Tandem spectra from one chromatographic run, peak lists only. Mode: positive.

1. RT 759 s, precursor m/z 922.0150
Abundant [> 30 %]: 922.012
Less abundant [10–30 %]: 622.027
Low abundance [≤ 10 %]: 264.923 266.901 280.023 282.887 301.151 411.786 477.984 485.922 486.192 504.821 528.748 602.023 677.978 678.497 693.970 705.985 727.280 772.497 789.986 817.432

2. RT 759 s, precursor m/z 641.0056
Abundant [> 30 %]: 602.022
Less abundant [10–30 %]: 603.020
Low abundance [≤ 10 %]: 123.999 213.163 250.943 302.817 413.797 443.084 471.752 486.803 497.735 518.001 522.758 523.851 538.016 545.981 552.844 582.024 622.040 628.701 636.973 641.004

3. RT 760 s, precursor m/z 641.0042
Abundant [> 30 %]: 602.021
Less abundant [10–30 %]: 582.028 603.024 641.001
Low abundance [≤ 10 %]: 189.007 232.915 233.931 314.183 372.977 418.113 476.249 489.008 518.012 522.750 530.335 576.929 580.854 601.922 604.027 622.026 623.063 637.981

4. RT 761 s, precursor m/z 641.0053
Abundant [> 30 %]: 602.021
Less abundant [10–30 %]: 518.005 603.019 622.033
Low abundance [≤ 10 %]: 98.000 200.010 248.902 266.907 293.788 305.979 308.895 383.829 393.018 455.982 456.020 460.231 462.857 509.676 509.739 540.014 575.105 582.016

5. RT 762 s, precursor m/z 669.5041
Abundant [> 30 %]: 622.029
Less abundant [10–30 %]: 602.024 623.032 640.998
Low abundance [≤ 10 %]: 248.895 455.983 519.998 540.007 546.627 582.019 603.008 638.976

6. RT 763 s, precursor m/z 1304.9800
Abundant [> 30 %]: 622.026 701.960 703.956 1304.977
Less abundant [10–30 %]: 683.951 702.964
Low abundance [≤ 10 %]: 123.047 612.227 617.191 621.968 684.973 686.956 704.972 711.940 713.961 724.974 765.603 781.245 901.689 949.554 970.143 986.360

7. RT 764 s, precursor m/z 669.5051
Abundant [> 30 %]: 622.031
Less abundant [10–30 %]: 602.029 623.039
Low abundance [≤ 10 %]: 519.997 540.010 554.701 582.012 603.020 638.979 641.006

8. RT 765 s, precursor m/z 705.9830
Abundant [> 30 %]: 602.028 644.016 705.984
Less abundant [10–30 %]: 582.028 622.024
Low abundance [≤ 10 %]: 208.968 266.902 537.690 539.999 562.727 570.662 603.040 605.698 611.972 619.228 621.946 639.964 645.011 657.994 667.978 668.494 685.966

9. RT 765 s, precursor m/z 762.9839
Abundant [> 30 %]: 540.008 602.029 677.962 695.968 721.945 739.966
Less abundant [10–30 %]: 415.971 622.041 655.978 676.973 678.964 693.973 694.953 696.951 696.992 697.981 705.978 719.974 722.955
Low abundance [≤ 10 %]: 603.020 621.986 738.986

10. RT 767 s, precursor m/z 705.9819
Abundant [> 30 %]: 602.021 644.009 645.007 705.988
Less abundant [10–30 %]: 603.036 622.035 643.937 646.011 665.970
Low abundance [≤ 10 %]: 250.946 329.088 431.909 433.974 480.666 489.322 518.016 582.013 583.629 604.033 611.970 641.079

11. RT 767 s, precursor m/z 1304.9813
Abundant [> 30 %]: 622.027 701.970 702.960 703.957 1304.973
Less abundant [10–30 %]: 623.031 683.954 704.971 711.951
Low abundance [≤ 10 %]: 266.912 620.458 621.971 685.948 705.988 792.397 831.253 862.818 906.159 922.010 932.053 973.151 1084.839

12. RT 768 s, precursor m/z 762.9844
Abundant [> 30 %]: 540.008 602.024 622.029 677.964 695.973 721.956 739.966
Less abundant [10–30 %]: 393.975 419.991 477.991 517.998 520.005 603.023 673.978 678.985 693.977 694.993 696.979 705.970 711.976 722.966 737.962

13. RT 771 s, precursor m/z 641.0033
Abundant [> 30 %]: 602.022
Less abundant [10–30 %]: 603.021 641.005
Low abundance [≤ 10 %]: 455.996 478.000 518.009 519.992 520.039 540.002 582.017 619.957 622.040 637.968

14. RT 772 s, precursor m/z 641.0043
Abundant [> 30 %]: 602.021
Less abundant [10–30 %]: 603.027
Low abundance [≤ 10 %]: 455.985 518.009 540.009 582.011 604.017 622.035

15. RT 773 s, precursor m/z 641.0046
Abundant [> 30 %]: 602.023
Less abundant [10–30 %]: 582.015 603.024
Low abundance [≤ 10 %]: 540.003 604.026 622.034 637.973 641.003

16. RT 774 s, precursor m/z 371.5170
Abundant [> 30 %]: 225.936 243.942 247.930 254.925 265.945 269.944 271.933 291.949 310.991 311.953 329.968 353.961 354.944 355.947
Less abundant [10–30 %]: 120.979 271.003 308.991 309.957 309.989 313.944 331.959

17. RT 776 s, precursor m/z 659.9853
Abundant [> 30 %]: 602.020
Low abundance [≤ 10 %]: 136.050 230.935 240.913 252.939 331.949 353.806 369.158 457.141 494.315 521.989 530.639 541.998 551.273 570.192 573.042 574.961 603.047 622.038 623.055 639.966 657.979

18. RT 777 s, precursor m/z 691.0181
Abundant [> 30 %]: 520.000 540.007 602.022
Less abundant [10–30 %]: 477.980 499.994 582.018 603.025 622.022 648.990 673.942 675.954
Low abundance [≤ 10 %]: 331.953 373.955 393.966 455.991 456.981 518.000 520.999 541.006 601.950 640.000 649.995

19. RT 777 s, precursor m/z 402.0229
Abundant [> 30 %]: 115.965 133.975 151.985
Less abundant [10–30 %]: 117.963 118.973 131.980 149.985 247.937 298.971 337.993 373.967 393.972 395.971 397.968
Low abundance [≤ 10 %]: 135.975 166.011 274.946 308.973 328.989 332.929 357.991 371.971

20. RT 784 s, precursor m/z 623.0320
Abundant [> 30 %]: 477.990 540.007 558.018 623.033
Less abundant [10–30 %]: 331.954 351.960 393.971 413.977 415.973 455.987 475.993 541.008
Low abundance [≤ 10 %]: 269.938 287.947 289.942 291.939 333.949 353.955 373.965 395.967 457.985 559.018

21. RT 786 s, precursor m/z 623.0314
Abundant [> 30 %]: 477.989 540.006 558.016 623.033
Less abundant [10–30 %]: 331.955 393.970 413.976 415.971 455.987 475.993 541.008
Low abundance [≤ 10 %]: 289.944 290.928 291.940 333.952 351.960 353.954 373.965 395.968 457.982 478.988 559.020

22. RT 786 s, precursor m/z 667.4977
Abundant [> 30 %]: 622.026
Less abundant [10–30 %]: 602.022 623.037
Low abundance [≤ 10 %]: 98.991 370.940 475.985 477.966 540.004 624.044

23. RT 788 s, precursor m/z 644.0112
Abundant [> 30 %]: 602.021 644.008
Less abundant [10–30 %]: 518.005 582.014 603.014 637.982 640.961
Low abundance [≤ 10 %]: 266.923 289.950 310.955 332.003 371.974 373.962 377.020 435.976 455.995 501.981 518.993 538.004 539.989 583.016 604.032

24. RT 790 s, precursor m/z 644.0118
Abundant [> 30 %]: 602.025 644.011
Less abundant [10–30 %]: 517.996
Low abundance [≤ 10 %]: 169.969 223.975 311.948 316.936 371.973 456.960 475.989 477.978 519.267 520.008 522.987 538.001 540.005 561.988 582.018 603.031 617.951 622.025 637.980

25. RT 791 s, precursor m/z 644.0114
Abundant [> 30 %]: 602.024 644.012
Less abundant [10–30 %]: 582.015 603.019 604.042
Low abundance [≤ 10 %]: 247.021 310.953 331.959 332.215 391.977 415.968 517.997 518.023 540.025 542.005 561.737 562.007 601.962 619.965 637.977 639.965 641.013

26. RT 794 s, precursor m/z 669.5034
Abundant [> 30 %]: 622.028
Less abundant [10–30 %]: 602.024 623.035
Low abundance [≤ 10 %]: 539.996 582.017 603.025 640.991

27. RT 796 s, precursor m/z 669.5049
Abundant [> 30 %]: 622.028
Less abundant [10–30 %]: 540.017 602.024 623.029
Low abundance [≤ 10 %]: 239.089 289.996 359.016 360.030 582.026 603.027 621.834 621.908 621.959 637.978 648.466 649.455

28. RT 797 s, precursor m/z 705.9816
Abundant [> 30 %]: 602.016 644.014 705.975
Less abundant [10–30 %]: 582.022 645.010 685.982
Low abundance [≤ 10 %]: 125.032 285.017 416.977 436.314 562.019 603.020 603.063 622.044 631.987 637.974 641.968 643.900 646.016 661.712 665.969

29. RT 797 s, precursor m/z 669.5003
Abundant [> 30 %]: 622.029
Less abundant [10–30 %]: 539.999 602.023 623.039 641.013
Low abundance [≤ 10 %]: 208.057 356.073 455.995 478.006 582.055 603.025 624.027 649.489

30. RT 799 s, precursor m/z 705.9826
Abundant [> 30 %]: 602.024 644.015 705.986
Less abundant [10–30 %]: 603.026 622.034 645.017
Low abundance [≤ 10 %]: 289.950 393.902 452.002 477.989 521.001 540.024 582.018 583.012 621.985 637.967 644.946 665.964 677.987 680.000 685.978 686.983

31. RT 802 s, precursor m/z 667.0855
Abundant [> 30 %]: 622.033
Less abundant [10–30 %]: 540.002 623.031
Low abundance [≤ 10 %]: 475.996 477.991 602.014 621.945 624.026

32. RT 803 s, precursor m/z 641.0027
Abundant [> 30 %]: 602.022
Less abundant [10–30 %]: 517.995 540.012 582.016 603.026
Low abundance [≤ 10 %]: 292.020 351.952 352.934 455.985 477.997 519.993 526.944 538.024 539.974 542.005 596.765 602.984 604.057 622.026 632.957 637.971 638.010

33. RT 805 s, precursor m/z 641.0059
Abundant [> 30 %]: 602.025
Less abundant [10–30 %]: 603.025 641.006
Low abundance [≤ 10 %]: 105.988 288.928 300.985 352.859 477.971 518.005 519.998 538.005 540.004 540.998 562.001 582.009 621.997 622.034 637.985

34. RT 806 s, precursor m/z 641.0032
Abundant [> 30 %]: 602.027
Less abundant [10–30 %]: 641.002
Low abundance [≤ 10 %]: 344.866 518.005 519.995 540.008 541.999 562.025 582.017 603.024 637.990

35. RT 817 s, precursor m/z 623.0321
Abundant [> 30 %]: 477.989 540.005 558.016 623.032
Less abundant [10–30 %]: 331.953 393.970 413.976 415.972 455.987 475.993 541.009
Low abundance [≤ 10 %]: 125.995 269.938 287.948 289.944 290.927 351.961 353.953 395.966 457.984 478.989 559.018

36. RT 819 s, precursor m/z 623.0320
Abundant [> 30 %]: 477.989 540.006 558.017 623.033
Less abundant [10–30 %]: 331.952 393.970 413.976 415.972 455.987 475.992 541.009
Low abundance [≤ 10 %]: 269.935 289.944 290.928 291.939 351.959 353.956 373.964 395.965 457.983 478.990 559.019

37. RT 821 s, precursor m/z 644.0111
Abundant [> 30 %]: 602.024 644.011
Less abundant [10–30 %]: 455.987 518.014 562.009 582.023 603.039 639.964 639.998
Low abundance [≤ 10 %]: 227.989 391.966 393.968 436.974 453.993 457.994 491.034 497.988 540.002 563.027 599.845 637.970 641.003

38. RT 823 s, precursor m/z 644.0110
Abundant [> 30 %]: 602.029 644.008
Less abundant [10–30 %]: 518.011 582.013 603.027
Low abundance [≤ 10 %]: 101.998 227.960 254.050 351.955 430.928 453.981 478.966 529.088 538.004 540.000 562.010 583.039 597.958 637.969 638.975 639.968 641.028

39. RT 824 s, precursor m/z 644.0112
Abundant [> 30 %]: 602.025 644.010
Less abundant [10–30 %]: 393.967 455.989 562.014 582.018 583.019 604.034 637.977 641.004
Low abundance [≤ 10 %]: 204.018 240.028 288.921 290.989 310.991 330.947 353.958 373.965 477.905 518.002 603.023 639.968

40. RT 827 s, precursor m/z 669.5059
Abundant [> 30 %]: 622.026
Less abundant [10–30 %]: 540.004 602.017 623.029 641.000
Low abundance [≤ 10 %]: 125.999 285.010 288.883 288.947 311.946 393.975 417.964 499.983 540.991 603.030 624.040 660.938

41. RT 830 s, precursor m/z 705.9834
Abundant [> 30 %]: 602.035 644.013 705.986
Less abundant [10–30 %]: 582.024 645.010
Low abundance [≤ 10 %]: 175.035 242.940 262.931 308.945 322.213 467.215 538.048 603.033 604.074 622.027 679.014 683.952 685.986 703.990

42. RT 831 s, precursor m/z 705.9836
Abundant [> 30 %]: 602.022 644.007 705.979
Less abundant [10–30 %]: 582.012 622.030 645.011 677.984 685.979
Low abundance [≤ 10 %]: 191.050 295.195 314.016 329.037 455.986 518.010 603.028 637.966 646.019 657.980

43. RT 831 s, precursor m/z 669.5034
Abundant [> 30 %]: 622.029
Less abundant [10–30 %]: 602.019 623.033
Low abundance [≤ 10 %]: 415.968 442.769 478.002 516.844 569.402 582.016 602.734 603.012 624.038

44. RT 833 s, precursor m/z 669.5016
Abundant [> 30 %]: 622.031
Less abundant [10–30 %]: 539.997 602.033
Low abundance [≤ 10 %]: 225.036 287.952 309.957 319.194 331.005 346.862 415.973 435.080 455.952 457.977 478.000 478.095 478.974 479.018 479.962 621.953 623.040 623.999 624.054

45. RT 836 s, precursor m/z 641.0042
Abundant [> 30 %]: 602.024
Less abundant [10–30 %]: 603.024
Low abundance [≤ 10 %]: 206.976 393.970 518.023 540.004 582.028 604.024 617.963 622.029 640.998

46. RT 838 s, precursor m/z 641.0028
Abundant [> 30 %]: 602.021 641.002
Less abundant [10–30 %]: 582.009 603.032
Low abundance [≤ 10 %]: 276.948 324.076 338.194 358.032 358.862 400.852 439.189 475.921 494.817 517.517 517.998 539.997 582.052 594.012 601.943 621.990 637.972

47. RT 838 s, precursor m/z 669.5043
Abundant [> 30 %]: 622.029
Less abundant [10–30 %]: 477.993 540.010 602.014 623.030
Low abundance [≤ 10 %]: 223.241 334.923 339.211 351.971 354.943 398.044 448.452 478.973 540.998 617.965 657.972

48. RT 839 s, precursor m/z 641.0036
Abundant [> 30 %]: 602.020
Less abundant [10–30 %]: 540.002 603.035 641.007
Low abundance [≤ 10 %]: 330.993 455.992 457.986 517.995 518.034 538.017 599.938 601.937 604.033 630.958 637.971

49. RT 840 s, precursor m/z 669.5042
Abundant [> 30 %]: 622.029
Less abundant [10–30 %]: 602.015 623.035
Low abundance [≤ 10 %]: 329.958 415.036 464.735 540.003 602.635 622.988 641.021 641.493 648.993

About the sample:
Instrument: maXis
Sample: run type: blank
Data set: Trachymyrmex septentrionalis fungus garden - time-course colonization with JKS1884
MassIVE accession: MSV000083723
